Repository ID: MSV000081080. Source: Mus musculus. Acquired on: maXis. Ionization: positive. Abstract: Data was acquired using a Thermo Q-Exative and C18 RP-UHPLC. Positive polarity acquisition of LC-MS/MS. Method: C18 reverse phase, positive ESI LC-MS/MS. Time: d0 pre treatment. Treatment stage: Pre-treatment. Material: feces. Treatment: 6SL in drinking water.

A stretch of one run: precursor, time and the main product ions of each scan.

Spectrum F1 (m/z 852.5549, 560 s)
852.554 → 100
175.126 → 2
810.500 → 2
579.354 → 2
157.118 → 2
405.234 → 2
521.315 → 2
447.280 → 2
115.073 → 2
233.165 → 2
313.189 → 1
505.319 → 1
389.248 → 1
371.226 → 1
695.435 → 1
186.120 → 1
849.502 → 1
463.270 → 1
811.524 → 1
215.137 → 1
117.091 → 1
724.440 → 1
850.537 → 1
806.526 → 1
577.349 → 1
761.797 → 1
753.471 → 1
825.502 → 1

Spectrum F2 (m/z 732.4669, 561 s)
732.466 → 100
115.074 → 2
133.085 → 2
729.781 → 2
117.087 → 2
144.076 → 2
166.088 → 2
349.173 → 2
729.448 → 2
87.041 → 2
99.077 → 2
683.430 → 2
730.113 → 2
367.210 → 2
381.223 → 2
490.297 → 2
447.277 → 2
556.323 → 2
678.426 → 2
497.312 → 1
463.275 → 1
377.210 → 1
389.240 → 1
433.250 → 1
730.472 → 1
419.250 → 1
695.443 → 1
490.804 → 1

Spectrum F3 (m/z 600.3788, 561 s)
600.378 → 100
447.286 → 7
424.258 → 6
101.060 → 6
576.025 → 5
563.361 → 5
389.243 → 5
505.324 → 5
432.263 → 5
117.088 → 5
313.195 → 5
477.251 → 5
175.129 → 4
481.306 → 4
99.076 → 4
453.262 → 4
87.044 → 4
273.153 → 3
393.204 → 3
331.204 → 3
319.169 → 3
580.714 → 3
157.119 → 3
115.071 → 3
255.151 → 3
403.255 → 3
419.215 → 3
357.214 → 3

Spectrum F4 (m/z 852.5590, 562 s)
852.561 → 100
795.851 → 4
810.847 → 3
549.315 → 3
433.232 → 3
447.286 → 3
505.321 → 3
679.455 → 2
796.158 → 2
607.346 → 2
157.118 → 2
389.246 → 2
491.265 → 2
115.074 → 2
117.088 → 2
810.508 → 2
638.412 → 2
795.509 → 2
191.126 → 2
747.793 → 2
781.472 → 2
850.259 → 2
157.097 → 2
621.367 → 2
371.233 → 2
849.550 → 2
825.525 → 2
810.179 → 2

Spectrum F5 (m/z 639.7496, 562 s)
639.749 → 100
117.089 → 4
389.247 → 3
447.284 → 3
454.276 → 2
505.329 → 2
581.352 → 2
144.072 → 2
331.205 → 2
371.231 → 2
396.235 → 2
233.172 → 1
542.336 → 1
409.263 → 1
570.359 → 1
344.213 → 1
624.901 → 1
99.080 → 1
395.233 → 1
563.373 → 1
479.274 → 1
619.731 → 1
313.194 → 1
512.311 → 1
621.409 → 1
363.190 → 1
454.773 → 1
483.299 → 1

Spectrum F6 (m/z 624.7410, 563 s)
622.022 → 100
624.739 → 89
623.024 → 20
539.999 → 15
477.982 → 5
475.984 → 4
558.010 → 4
447.285 → 3
389.245 → 3
393.970 → 3
455.984 → 3
622.733 → 3
563.372 → 3
541.000 → 3
133.084 → 2
415.967 → 2
373.962 → 2
595.363 → 2
331.952 → 2
621.413 → 2
433.270 → 2
478.984 → 2
87.043 → 2
505.321 → 2
413.968 → 2
537.316 → 2
609.372 → 2
405.239 → 2

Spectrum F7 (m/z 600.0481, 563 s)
600.050 → 100
505.324 → 9
482.299 → 8
490.301 → 7
447.289 → 7
424.265 → 6
463.281 → 6
389.244 → 6
333.189 → 5
419.261 → 5
431.268 → 5
144.077 → 5
233.173 → 5
116.081 → 5
388.243 → 5
391.239 → 5
115.076 → 5
403.243 → 5
581.033 → 5
395.249 → 5
117.089 → 5
506.337 → 4
184.888 → 4
380.242 → 4
305.179 → 4
576.042 → 4
453.270 → 4
417.263 → 4

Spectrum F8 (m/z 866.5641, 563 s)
866.565 → 100
810.527 → 3
810.182 → 3
830.554 → 2
215.140 → 2
810.843 → 2
447.283 → 2
811.536 → 2
175.131 → 2
811.183 → 2
186.124 → 2
864.539 → 2
824.864 → 2
838.076 → 2
831.060 → 2
233.175 → 2
737.494 → 2
108.082 → 2
157.120 → 2
621.421 → 1
863.528 → 1
563.367 → 1
815.554 → 1
795.521 → 1
831.552 → 1
722.457 → 1
331.204 → 1
665.404 → 1

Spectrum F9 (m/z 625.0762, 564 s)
625.076 → 100
622.023 → 42
623.024 → 15
540.003 → 6
389.249 → 3
505.330 → 3
117.090 → 3
563.371 → 3
447.289 → 3
558.013 → 2
621.412 → 2
623.368 → 2
175.131 → 2
475.991 → 2
622.381 → 2
351.953 → 2
477.983 → 2
609.371 → 2
393.967 → 2
610.378 → 2
313.193 → 2
519.330 → 2
133.087 → 2
289.939 → 2
622.729 → 2
435.253 → 2
387.231 → 2
311.948 → 1

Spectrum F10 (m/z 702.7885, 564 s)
702.788 → 100
177.110 → 3
700.099 → 2
403.241 → 2
175.131 → 2
654.421 → 2
363.194 → 2
700.436 → 2
221.136 → 2
651.419 → 2
621.410 → 1
593.379 → 1
133.083 → 1
349.177 → 1
512.816 → 1
347.200 → 1
549.350 → 1
700.848 → 1
505.321 → 1
157.121 → 1
377.213 → 1
396.232 → 1
607.396 → 1
381.231 → 1
463.285 → 1
638.412 → 1
418.252 → 1

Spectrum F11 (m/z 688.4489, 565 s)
688.447 → 100
685.758 → 5
685.425 → 3
686.090 → 3
439.269 → 2
521.322 → 2
595.358 → 2
463.281 → 2
175.133 → 2
447.252 → 2
177.113 → 2
639.741 → 2
117.090 → 2
403.240 → 2
363.198 → 2
405.239 → 2
592.361 → 2
640.085 → 2
89.059 → 2
449.263 → 2
233.168 → 2
511.323 → 2
534.320 → 2
669.429 → 2
483.296 → 2
563.377 → 2
435.252 → 1
374.228 → 1

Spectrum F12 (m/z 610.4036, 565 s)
610.399 → 100
435.250 → 6
447.289 → 4
175.131 → 4
607.386 → 4
117.089 → 3
389.246 → 3
115.073 → 3
319.164 → 3
563.357 → 3
505.322 → 3
448.279 → 3
579.357 → 2
410.246 → 2
551.330 → 2
331.202 → 2
347.203 → 2
504.325 → 2
388.235 → 2
376.193 → 2
419.264 → 2
463.283 → 2
482.311 → 2
133.085 → 2
446.272 → 2
371.237 → 2
591.377 → 2

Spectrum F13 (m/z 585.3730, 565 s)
585.376 → 100
446.274 → 16
505.333 → 12
389.244 → 11
317.157 → 10
547.341 → 9
89.059 → 9
233.171 → 9
313.190 → 9
511.322 → 8
410.244 → 8
582.882 → 8
381.228 → 7
556.332 → 7
468.283 → 7
475.297 → 7
580.372 → 6
402.252 → 6
447.281 → 6
103.037 → 6
255.161 → 6
419.265 → 6
381.729 → 6
317.190 → 6
440.936 → 6
522.324 → 6
531.311 → 6
249.160 → 6

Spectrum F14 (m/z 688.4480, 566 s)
688.448 → 100
685.430 → 3
133.083 → 3
685.754 → 2
686.095 → 2
377.205 → 2
686.434 → 2
563.365 → 2
405.241 → 2
177.110 → 2
197.113 → 1
623.389 → 1
363.189 → 1
389.231 → 1
681.431 → 1
157.119 → 1
671.908 → 1
468.289 → 1
497.320 → 1
621.407 → 1
115.073 → 1
432.262 → 1
285.168 → 1
437.238 → 1
533.335 → 1
667.420 → 1
672.417 → 1
89.058 → 1

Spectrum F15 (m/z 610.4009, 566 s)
610.399 → 100
389.246 → 4
505.331 → 2
108.084 → 2
331.208 → 2
117.089 → 2
410.256 → 2
447.287 → 2
391.228 → 2
448.292 → 2
438.282 → 2
133.087 → 2
87.042 → 2
313.195 → 2
381.224 → 2
175.131 → 1
157.119 → 1
563.357 → 1
564.374 → 1
233.171 → 1
561.354 → 1
377.214 → 1
608.668 → 1
608.234 → 1
344.201 → 1
491.308 → 1
551.342 → 1

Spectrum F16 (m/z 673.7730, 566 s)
673.773 → 100
672.170 → 8
671.920 → 8
133.087 → 4
671.087 → 4
117.090 → 3
108.086 → 3
670.746 → 3
435.250 → 3
333.185 → 3
447.284 → 2
403.241 → 2
637.396 → 2
449.264 → 2
363.190 → 2
454.772 → 2
505.309 → 2
407.226 → 2
625.075 → 2
545.363 → 2
563.363 → 2
405.241 → 2
671.423 → 2
671.696 → 2
175.129 → 2
461.275 → 2
653.412 → 2
205.142 → 2

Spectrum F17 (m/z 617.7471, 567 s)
133.083 → 100
389.247 → 67
117.088 → 64
595.725 → 62
403.248 → 56
409.262 → 54
477.989 → 54
319.171 → 49
447.287 → 49
505.330 → 48
432.262 → 45
331.211 → 45
313.194 → 43
461.284 → 43
435.256 → 40
377.213 → 40
374.226 → 38
596.060 → 37
540.003 → 33
615.400 → 33
615.743 → 33
458.298 → 33
558.008 → 33
380.250 → 32
175.129 → 31
614.738 → 30
595.390 → 30
429.278 → 30

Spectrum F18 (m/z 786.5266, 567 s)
786.528 → 100
447.287 → 2
505.328 → 2
389.243 → 1
679.449 → 1
621.405 → 1
117.089 → 1
563.369 → 1
766.150 → 1
175.131 → 1
766.496 → 1
737.495 → 1
766.833 → 1
99.080 → 1
186.120 → 1
767.151 → 1
233.170 → 1
177.116 → 1
331.205 → 1
507.329 → 1
506.335 → 1
783.493 → 1
622.413 → 1
561.350 → 1
732.806 → 1
429.276 → 1
313.193 → 1
157.119 → 1

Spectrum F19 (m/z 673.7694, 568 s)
673.770 → 100
672.171 → 3
117.089 → 3
671.920 → 2
671.416 → 2
133.082 → 2
447.279 → 2
671.075 → 2
396.211 → 1
670.750 → 1
449.264 → 1
389.240 → 1
439.275 → 1
521.320 → 1
375.230 → 1
507.306 → 1
361.211 → 1
477.295 → 1
518.327 → 1
115.072 → 1
581.348 → 1
623.378 → 1
493.288 → 1
463.285 → 1
403.241 → 1
476.278 → 1
363.154 → 1
417.755 → 1

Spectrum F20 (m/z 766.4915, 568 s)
766.492 → 100
117.090 → 4
108.084 → 4
175.131 → 3
133.082 → 3
717.798 → 3
712.459 → 3
718.123 → 2
177.110 → 2
115.075 → 2
87.043 → 2
763.471 → 2
719.782 → 2
210.121 → 2
717.457 → 2
151.081 → 2
592.373 → 2
157.120 → 2
389.243 → 2
763.806 → 2
454.270 → 2
468.302 → 2
166.086 → 2
197.113 → 1
711.452 → 1
89.057 → 1
99.078 → 1
347.202 → 1

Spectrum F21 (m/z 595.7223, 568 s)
595.722 → 100
447.282 → 6
405.245 → 3
331.210 → 3
371.233 → 3
505.323 → 2
533.339 → 2
463.279 → 2
563.369 → 2
579.363 → 2
593.027 → 2
133.087 → 2
580.366 → 2
419.260 → 2
347.195 → 2
431.256 → 2
389.247 → 2
117.089 → 2
233.174 → 2
380.236 → 2
108.084 → 2
115.072 → 2
406.243 → 2
157.123 → 2
417.262 → 2
409.257 → 2
175.129 → 2
449.264 → 1

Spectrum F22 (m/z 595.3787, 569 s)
595.378 → 100
389.239 → 3
447.280 → 3
446.274 → 2
117.088 → 2
351.211 → 2
592.108 → 2
504.306 → 2
563.357 → 2
371.234 → 2
505.320 → 2
405.237 → 2
448.287 → 2
387.224 → 1
157.094 → 1
133.082 → 1
158.122 → 1
449.263 → 1
564.360 → 1
329.184 → 1
275.148 → 1
496.815 → 1
347.197 → 1
115.069 → 1
487.310 → 1
333.178 → 1
463.273 → 1

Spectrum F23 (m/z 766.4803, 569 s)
766.481 → 100
117.087 → 6
115.071 → 4
175.129 → 4
712.432 → 2
133.081 → 2
291.203 → 2
637.395 → 2
233.170 → 2
87.042 → 2
763.470 → 2
718.115 → 2
717.779 → 2
535.335 → 2
108.082 → 2
393.199 → 2
707.118 → 2
764.792 → 2
404.226 → 1
433.246 → 1
157.117 → 1
511.321 → 1
702.755 → 1
764.111 → 1
137.100 → 1
727.415 → 1
541.333 → 1
151.078 → 1

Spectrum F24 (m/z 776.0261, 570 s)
389.238 → 100
447.279 → 95
117.087 → 79
175.127 → 60
505.318 → 58
563.359 → 57
621.398 → 51
679.439 → 48
313.187 → 42
233.167 → 41
737.478 → 40
331.198 → 32
564.363 → 30
186.117 → 30
448.285 → 29
371.231 → 28
157.119 → 27
751.806 → 27
680.444 → 26
115.071 → 25
506.319 → 23
390.243 → 23
387.219 → 22
445.261 → 20
622.402 → 20
738.483 → 18
751.469 → 17
503.302 → 17

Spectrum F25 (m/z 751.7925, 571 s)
751.793 → 100
144.069 → 2
133.079 → 2
749.102 → 2
117.085 → 2
403.225 → 2
697.414 → 2
475.278 → 2
439.253 → 2
377.195 → 1
418.234 → 1
697.742 → 1
393.192 → 1
151.078 → 1
704.088 → 1
711.415 → 1
549.328 → 1
692.766 → 1
703.101 → 1
99.078 → 1
188.094 → 1
446.770 → 1
474.279 → 1
565.330 → 1
197.105 → 1
410.229 → 1
692.104 → 1

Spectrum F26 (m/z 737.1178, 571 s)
737.119 → 100
133.081 → 2
688.423 → 2
688.752 → 2
157.113 → 2
177.104 → 2
734.758 → 2
689.099 → 2
735.455 → 2
117.084 → 2
711.410 → 1
461.269 → 1
454.760 → 1
305.139 → 1
683.404 → 1
735.123 → 1
367.205 → 1
682.741 → 1
734.094 → 1
623.360 → 1
350.168 → 1
498.286 → 1
175.124 → 1
521.303 → 1
187.101 → 1
410.234 → 1
361.207 → 1
677.761 → 1

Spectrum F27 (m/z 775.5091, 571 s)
447.271 → 100
117.085 → 88
389.232 → 77
505.311 → 70
679.427 → 61
175.125 → 59
563.350 → 53
621.388 → 53
186.113 → 39
331.195 → 38
737.467 → 36
313.182 → 34
752.124 → 32
448.276 → 30
680.430 → 27
751.797 → 26
445.252 → 25
157.115 → 24
561.335 → 22
115.069 → 22
751.455 → 21
390.234 → 20
722.440 → 20
677.417 → 20
503.293 → 19
506.310 → 19
233.162 → 18
738.469 → 17

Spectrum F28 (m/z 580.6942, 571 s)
580.693 → 100
447.271 → 3
419.238 → 3
463.247 → 3
389.229 → 3
535.325 → 2
505.307 → 2
361.200 → 2
390.228 → 2
117.085 → 2
482.285 → 2
393.181 → 2
347.185 → 2
133.078 → 2
453.269 → 2
575.924 → 2
546.419 → 1
563.349 → 1

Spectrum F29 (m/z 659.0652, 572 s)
659.065 → 100
505.304 → 2
117.082 → 2
389.226 → 2
447.265 → 2
396.213 → 2
363.177 → 2
621.383 → 1
657.381 → 1
425.232 → 1
563.345 → 1
483.270 → 1
313.182 → 1
177.103 → 1
512.293 → 1
331.189 → 1
595.325 → 1
402.228 → 1
511.275 → 1
581.321 → 1
255.144 → 1
639.362 → 1
433.250 → 1
465.239 → 1
133.078 → 1
305.138 → 1

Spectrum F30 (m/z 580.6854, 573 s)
580.687 → 100
389.224 → 5
205.130 → 3
117.087 → 3
505.304 → 3
535.325 → 3
361.194 → 3
186.106 → 3
115.068 → 2
395.733 → 2
313.178 → 2
447.268 → 2
233.161 → 2
424.248 → 2
477.280 → 2
172.100 → 2
347.178 → 2
521.296 → 2
438.251 → 2
563.343 → 2
331.191 → 2
231.103 → 2
